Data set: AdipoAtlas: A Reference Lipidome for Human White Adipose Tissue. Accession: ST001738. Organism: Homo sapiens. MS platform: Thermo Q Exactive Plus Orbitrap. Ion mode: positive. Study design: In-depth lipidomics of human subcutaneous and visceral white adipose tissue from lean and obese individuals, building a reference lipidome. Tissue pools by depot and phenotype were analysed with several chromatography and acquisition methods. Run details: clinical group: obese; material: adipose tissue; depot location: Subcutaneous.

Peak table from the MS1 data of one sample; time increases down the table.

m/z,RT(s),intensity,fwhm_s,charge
158.027,1171,1.9e7,2,-
215.089,1171,2.2e6,19,-
842.671,1172,4.4e6,33,-
820.698,1172,3.2e6,33,-
141.000,1173,7.2e6,3,-
100.076,1174,4.0e6,2,-
549.487,1174,2.4e6,17,-
144.982,1174,5.0e6,2,-
824.751,1174,3.2e6,33,-
102.128,1175,8.0e7,4,-
158.027,1175,2.1e7,5,1
100.076,1175,3.9e6,6,-
821.701,1175,2.0e6,31,-
141.000,1177,7.7e6,12,-
820.706,1177,2.6e6,15,1
158.027,1178,2.0e7,7,-
216.085,1178,1.3e7,23,-
146.980,1178,3.2e6,38,-
102.128,1178,8.3e7,5,-
144.982,1181,6.5e6,42,-
100.076,1181,3.8e6,4,-
884.769,1182,8.0e6,30,-
102.128,1184,8.8e7,3,-
198.185,1184,1.2e7,36,-
158.027,1185,2.1e7,5,1
100.076,1185,4.1e6,3,-
885.773,1186,5.4e6,29,-
102.128,1187,9.0e7,5,1
141.000,1187,6.6e6,2,-
972.801,1187,2.1e6,17,-
215.089,1187,2.3e6,10,-
100.076,1188,4.1e6,7,-
141.000,1189,6.7e6,2,-
214.084,1189,1.9e6,11,-
825.693,1189,2.2e7,32,1
841.667,1189,7.9e6,32,-
820.779,1189,3.5e6,5,1
158.027,1190,2.0e7,3,-
782.723,1190,3.3e6,14,-
547.472,1190,2.1e6,27,-
820.779,1193,2.7e6,3,-
783.726,1193,2.1e6,11,1
846.796,1194,4.2e6,3,1
102.128,1195,6.5e7,6,-
141.000,1196,6.3e6,9,-
100.076,1196,4.2e6,7,-
867.683,1197,1.0e7,21,1
846.720,1198,3.5e6,9,1
211.686,1198,2.5e6,8,2
851.709,1199,3.1e7,19,1
158.027,1200,2.0e7,9,-
141.000,1200,6.0e6,3,-
211.686,1200,2.5e6,10,2
102.530,1201,2.7e6,6,-
872.811,1202,2.1e6,10,1
908.768,1202,2.0e6,13,1
141.000,1204,6.3e6,4,-
216.085,1205,1.1e7,4,-
100.076,1205,4.2e6,6,-
215.089,1205,2.1e6,15,-
102.128,1206,6.3e7,6,-
158.027,1206,2.0e7,4,-
873.817,1207,2.1e6,4,1
102.530,1207,3.9e6,8,-
847.799,1207,2.1e6,3,-
141.000,1208,6.1e6,4,-
141.000,1210,5.9e6,2,-
922.785,1211,9.5e7,25,1
102.530,1211,4.6e6,7,-
872.814,1211,3.2e6,16,-
102.642,1211,3.0e6,21,-
870.754,1212,8.3e6,15,1
927.740,1212,4.8e6,22,-
924.792,1213,2.1e7,24,-
141.000,1213,6.7e6,3,-
158.027,1214,2.2e7,15,1
102.128,1215,8.4e7,5,-
100.076,1215,3.9e6,7,-
214.084,1215,2.1e6,14,-
141.000,1216,6.7e6,4,-
102.530,1216,4.1e6,2,-
948.801,1216,2.5e7,12,1
925.795,1216,5.4e6,26,-
198.185,1218,1.1e7,4,-
102.530,1218,3.8e6,8,-
102.128,1218,9.2e7,3,-
144.982,1218,4.9e6,3,-
231.116,1219,8.1e6,93,-
928.743,1219,3.0e6,23,-
102.128,1220,9.3e7,3,-
141.000,1220,6.6e6,12,-
782.723,1221,1.1e7,11,1
100.076,1221,3.7e6,6,-
144.982,1222,5.3e6,34,-
872.813,1222,2.6e6,4,-
102.128,1222,8.7e7,3,1
215.089,1222,2.4e6,22,-
216.085,1223,1.3e7,25,-
198.185,1225,1.0e7,4,-
879.731,1225,5.8e6,51,-
